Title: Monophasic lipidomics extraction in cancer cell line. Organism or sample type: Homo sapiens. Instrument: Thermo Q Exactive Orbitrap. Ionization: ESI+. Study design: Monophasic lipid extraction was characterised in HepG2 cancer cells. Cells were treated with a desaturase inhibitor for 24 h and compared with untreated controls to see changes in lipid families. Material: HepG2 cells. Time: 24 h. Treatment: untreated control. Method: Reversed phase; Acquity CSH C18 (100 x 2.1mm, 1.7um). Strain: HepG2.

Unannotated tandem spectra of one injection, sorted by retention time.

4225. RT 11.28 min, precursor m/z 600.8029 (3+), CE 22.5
404.8468 999
386.8390 210
502.8242 61
1663.9147 54
556.0329 49
639.3560 47
644.8802 43
313.2769 43
889.6996 41
164.9300 38
230.1645 29
227.2281 28

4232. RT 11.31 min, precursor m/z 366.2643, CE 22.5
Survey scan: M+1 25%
88.1121 999

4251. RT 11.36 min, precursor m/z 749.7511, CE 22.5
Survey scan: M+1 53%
102.1277 999
88.1122 58

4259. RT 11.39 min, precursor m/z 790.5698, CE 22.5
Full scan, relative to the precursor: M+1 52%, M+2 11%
142.9480 999
670.6097 711
184.0737 60
398.8275 51
292.2442 36
573.9387 36
409.8940 32
72.8846 28
102.0438 28
126.8419 26
102.0879 26

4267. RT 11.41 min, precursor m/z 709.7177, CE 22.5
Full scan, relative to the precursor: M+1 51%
88.1121 999

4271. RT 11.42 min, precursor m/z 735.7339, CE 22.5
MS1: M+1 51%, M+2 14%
88.1121 999
264.2682 25

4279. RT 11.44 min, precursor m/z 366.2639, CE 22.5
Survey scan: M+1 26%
88.1121 999

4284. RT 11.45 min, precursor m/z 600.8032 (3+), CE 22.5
404.8470 999
386.8373 249
502.8243 79
704.1795 41
698.0450 40
284.8881 39
230.6010 29
164.9295 27
243.1731 27
193.4910 26
174.6655 25
139.1857 21

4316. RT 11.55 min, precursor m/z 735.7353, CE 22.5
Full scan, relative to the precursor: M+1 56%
88.1121 999

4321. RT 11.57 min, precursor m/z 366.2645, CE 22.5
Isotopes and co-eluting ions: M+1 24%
88.1121 999
91.2330 20

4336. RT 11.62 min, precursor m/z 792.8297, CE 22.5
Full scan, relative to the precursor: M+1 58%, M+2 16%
88.1121 999
705.7231 169
672.6258 29
323.6597 22
436.7073 20
353.1830 20

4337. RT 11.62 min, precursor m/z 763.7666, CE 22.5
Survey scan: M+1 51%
102.1277 999
116.1443 22

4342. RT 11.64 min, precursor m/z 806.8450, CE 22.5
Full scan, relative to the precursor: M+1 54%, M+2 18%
102.1277 999
184.0734 122
705.7231 80
88.1118 42
530.7842 27
281.8551 24
512.7875 24
650.0984 23
655.7466 22
751.7580 22
87.9731 21

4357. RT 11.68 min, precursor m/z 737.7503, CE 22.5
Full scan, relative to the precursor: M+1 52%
88.1121 999
102.1277 130

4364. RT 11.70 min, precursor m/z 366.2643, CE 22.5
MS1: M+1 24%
88.1121 999

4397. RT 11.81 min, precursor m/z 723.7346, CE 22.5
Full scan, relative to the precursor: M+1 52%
88.1121 999
264.2680 23

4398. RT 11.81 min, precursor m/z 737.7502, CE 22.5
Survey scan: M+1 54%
102.1277 999
88.1120 43
60.0811 32

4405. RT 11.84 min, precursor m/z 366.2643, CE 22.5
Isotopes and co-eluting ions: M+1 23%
88.1121 999

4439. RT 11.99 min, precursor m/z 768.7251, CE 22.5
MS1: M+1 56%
88.1121 999
361.9577 28
142.9476 27
376.8510 27
347.2118 22
387.7130 21

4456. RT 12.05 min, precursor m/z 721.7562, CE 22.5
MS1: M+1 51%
88.1121 999
91.2333 161
92.0776 27
136.5162 24
279.5221 23
56.7368 22
79.3331 21

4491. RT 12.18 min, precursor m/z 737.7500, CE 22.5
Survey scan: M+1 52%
88.1121 999
264.2686 25

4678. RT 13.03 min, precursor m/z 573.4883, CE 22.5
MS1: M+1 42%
573.4874 999
67.0545 164
95.0856 158
81.0699 101
123.1168 75
121.1012 74
135.1171 70
109.1011 67
237.2193 63
263.2354 63
83.0854 60
137.1326 46
312.8829 45
196.1516 44
204.2044 43
125.9169 42

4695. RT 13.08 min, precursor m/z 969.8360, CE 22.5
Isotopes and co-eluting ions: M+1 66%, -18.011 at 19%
184.0733 999
91.2325 42

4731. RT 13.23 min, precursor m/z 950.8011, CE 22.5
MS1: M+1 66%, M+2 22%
88.1121 999
629.5348 108
342.3055 82
203.1805 49
628.5282 34
343.3048 27
133.1014 26
102.1280 26
338.9702 22
511.5667 21

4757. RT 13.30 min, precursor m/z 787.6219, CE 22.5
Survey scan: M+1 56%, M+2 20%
184.0744 999
650.4293 230
784.3948 224
437.1966 198
204.7856 182
81.1086 180
155.9801 166
146.9095 159

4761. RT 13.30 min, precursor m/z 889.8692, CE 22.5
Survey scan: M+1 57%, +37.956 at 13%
88.1121 999
114.0659 41
791.5811 24
386.3940 23
595.7748 23
468.9536 22
449.4229 21

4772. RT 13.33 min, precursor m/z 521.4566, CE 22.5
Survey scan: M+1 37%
521.4527 999
57.0703 88
81.0701 79
211.2054 77
95.0855 75
109.1011 62
209.2342 59
71.0858 58
300.1714 51
67.0545 49
72.1069 46
112.0998 46

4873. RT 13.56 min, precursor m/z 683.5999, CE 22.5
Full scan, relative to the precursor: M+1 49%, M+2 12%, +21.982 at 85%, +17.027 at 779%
143.0162 999
55.0181 174
115.0218 165
89.0055 162
161.0275 61

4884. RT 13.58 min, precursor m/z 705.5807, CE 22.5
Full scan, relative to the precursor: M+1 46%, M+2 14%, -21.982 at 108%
705.5823 999
332.7256 29
427.7826 27
87.1221 25

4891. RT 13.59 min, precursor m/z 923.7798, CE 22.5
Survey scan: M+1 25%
577.5081 999
576.5068 692
578.5151 321
623.4949 252
215.9787 234
429.1458 204
475.8734 201
144.1764 188
130.8913 178
136.1209 173
93.0706 164

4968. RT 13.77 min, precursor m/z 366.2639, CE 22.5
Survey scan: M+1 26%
88.1121 999

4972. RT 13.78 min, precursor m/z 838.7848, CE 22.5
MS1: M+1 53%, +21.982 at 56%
88.1121 999
60.0810 38
551.4996 28

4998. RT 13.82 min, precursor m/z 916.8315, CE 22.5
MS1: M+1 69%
88.1121 999
114.0662 43

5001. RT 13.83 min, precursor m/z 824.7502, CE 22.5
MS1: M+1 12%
552.4977 999
551.4932 883
550.4861 627
524.4667 502
553.4993 460
523.4614 434
578.5156 325
549.4822 286
525.4731 197
522.4622 177
579.5187 153
548.4756 139
577.5077 127
74.0965 98
576.5107 57
238.2244 56
580.5284 55
237.2204 52

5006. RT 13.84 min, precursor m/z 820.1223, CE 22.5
549.4878 999
521.4565 543
547.4722 365
575.5034 290
577.5189 99
237.2212 62
61.0540 57
95.0855 49
81.0700 40
109.1012 36
83.0855 36
603.5328 34
239.2368 31
97.1011 30
265.2524 29
57.9394 29
135.1168 28
121.1010 27

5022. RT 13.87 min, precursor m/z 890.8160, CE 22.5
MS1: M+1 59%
88.1121 999

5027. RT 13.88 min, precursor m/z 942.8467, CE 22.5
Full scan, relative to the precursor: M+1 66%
88.1121 999
114.0662 70
91.2363 32

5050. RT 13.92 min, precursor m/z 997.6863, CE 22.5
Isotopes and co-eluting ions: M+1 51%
142.9479 999
877.7286 789
357.9030 69
99.8697 51

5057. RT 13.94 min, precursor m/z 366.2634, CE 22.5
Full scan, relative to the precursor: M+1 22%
88.1121 999
91.2337 96

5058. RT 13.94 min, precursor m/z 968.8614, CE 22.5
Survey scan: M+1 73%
88.1121 999
114.0662 174
102.1281 35
852.7548 21

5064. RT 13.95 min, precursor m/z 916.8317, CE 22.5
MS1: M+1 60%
88.1121 999

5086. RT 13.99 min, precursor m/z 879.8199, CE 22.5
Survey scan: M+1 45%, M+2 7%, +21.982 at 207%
88.1121 999
89.1154 88
102.1277 49

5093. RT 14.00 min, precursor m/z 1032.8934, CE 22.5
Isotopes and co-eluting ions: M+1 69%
102.1277 999
905.9667 38
584.5798 36
619.3732 36
916.3643 33
565.7030 33
451.0008 32
798.9949 31
733.7477 31
226.2663 27
104.9414 26
215.0363 25

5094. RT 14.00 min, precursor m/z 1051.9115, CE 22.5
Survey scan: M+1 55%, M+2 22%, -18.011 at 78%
184.0733 999
920.1618 24

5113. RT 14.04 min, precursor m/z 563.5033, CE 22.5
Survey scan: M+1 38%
563.5029 999
424.5207 108
170.7953 98
119.8640 89

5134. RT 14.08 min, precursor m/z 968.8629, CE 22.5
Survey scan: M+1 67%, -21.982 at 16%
88.1121 999
114.0664 35

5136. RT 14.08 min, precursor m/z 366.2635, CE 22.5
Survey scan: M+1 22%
88.1121 999

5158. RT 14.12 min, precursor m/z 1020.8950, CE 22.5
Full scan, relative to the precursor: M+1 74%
88.1121 999
102.1279 49
913.3635 35
114.0662 28
490.8311 25
741.2131 25
197.0961 23
293.1741 22
100.1086 21

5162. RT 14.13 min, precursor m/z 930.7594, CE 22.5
88.1121 999
930.7597 370
102.1277 155

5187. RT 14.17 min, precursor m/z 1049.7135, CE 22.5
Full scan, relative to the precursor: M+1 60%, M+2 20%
929.7546 999
142.9486 594
647.5324 129
634.8503 125
494.1442 125
88.1125 120
787.7782 119
593.9227 113
606.8132 111
306.3683 111
429.0838 110
464.1890 106
177.1728 104
87.9558 104
109.1146 95
74.9486 92

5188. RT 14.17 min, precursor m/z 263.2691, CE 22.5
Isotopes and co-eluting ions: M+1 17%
132.1383 999
164.9297 84

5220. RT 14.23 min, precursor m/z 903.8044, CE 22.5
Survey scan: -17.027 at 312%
603.5281 999
604.5314 726
602.5201 467
605.5415 225
517.4013 117
606.5424 110
299.7203 109
74.0966 108
313.9587 99
146.8925 98
471.8639 98
348.3903 89
77.9511 80

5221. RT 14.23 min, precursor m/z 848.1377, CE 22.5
549.4875 999
577.5186 591
575.5031 478
603.5342 142
95.0855 63
265.2526 61
61.0542 51
83.0855 43
81.0698 43
97.1011 41
109.1012 41
237.2210 40
239.2367 36
135.1167 29
123.1166 27
121.1010 26
63.9449 25
69.0700 23

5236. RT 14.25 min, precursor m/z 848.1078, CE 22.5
549.4878 999
577.5190 650
575.5033 524
603.5344 113
265.2525 62
61.0539 59
95.0855 57
81.0699 43
237.2211 42
239.2367 41
109.1012 41
97.1012 34
83.0855 34
123.1167 32
63.9446 31
121.1011 30
135.1165 26
111.1168 22

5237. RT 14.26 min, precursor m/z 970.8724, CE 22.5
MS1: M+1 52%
88.1121 999
114.0662 314

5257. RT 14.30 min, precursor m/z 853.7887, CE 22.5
597.4860 999
571.4692 997
94.8597 735
599.5023 506
549.4894 476
577.5207 464
575.5023 425
580.5266 341
579.5187 316
552.4966 309
581.5343 268
578.5183 249
553.5050 179
81.0699 160

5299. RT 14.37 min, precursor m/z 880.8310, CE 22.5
88.1121 999
97.8620 178
598.4888 147
624.5005 108
600.5099 104
97.8550 71
578.5228 63
576.5083 60
577.5181 38
597.4890 28
623.5008 25
599.5036 24
602.5158 24

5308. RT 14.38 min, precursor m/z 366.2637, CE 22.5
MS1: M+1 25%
88.1121 999

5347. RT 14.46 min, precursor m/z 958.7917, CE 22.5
88.1121 999
102.1278 134
958.7903 65

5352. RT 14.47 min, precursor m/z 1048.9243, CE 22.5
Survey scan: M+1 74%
88.1121 999
180.0592 43
251.8085 32
140.9609 29
